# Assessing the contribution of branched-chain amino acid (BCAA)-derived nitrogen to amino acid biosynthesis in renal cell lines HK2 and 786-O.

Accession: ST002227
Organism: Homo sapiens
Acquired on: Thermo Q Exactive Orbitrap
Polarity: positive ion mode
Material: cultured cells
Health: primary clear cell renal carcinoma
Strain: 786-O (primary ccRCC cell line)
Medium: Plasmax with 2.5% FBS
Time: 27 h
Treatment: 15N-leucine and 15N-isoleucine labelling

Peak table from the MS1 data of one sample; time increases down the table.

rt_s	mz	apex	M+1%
220	167.083	2.2e5	-
220	137.080	2.1e5	-
220	118.049	1.9e5	-
220	315.157	1.6e5	-
220	404.216	1.6e5	-
220	101.107	1.6e5	-
220	316.013	1.6e5	-
220	246.132	1.3e5	-
220	212.086	1.3e5	-
220	397.109	1.2e5	-
220	258.080	1.0e5	-
220	121.077	8.8e4	-
220	215.093	8.7e4	-
220	452.299	7.7e4	-
221	216.066	5.4e5	-
221	210.049	4.0e5	-
221	212.084	1.7e5	-
221	275.102	1.7e5	-
221	494.082	1.4e5	-
221	492.085	1.3e5	-
221	421.136	1.3e5	-
221	195.048	9.4e4	-
221	406.201	8.0e4	-
221	303.121	8.0e4	-
221	205.085	7.6e4	-
223	228.097	4.5e5	-
223	320.293	4.5e5	-
223	227.138	3.2e5	-
223	166.107	2.2e5	-
223	281.139	1.5e5	-
223	199.179	1.2e5	-
223	215.076	9.1e4	-
223	356.005	8.8e4	-
223	166.028	8.4e4	-
224	98.984	6.1e5	-
224	159.062	5.0e5	-
224	137.081	2.0e5	-
224	253.263	9.7e4	-
224	156.101	9.0e4	-
225	112.069	8.8e4	-
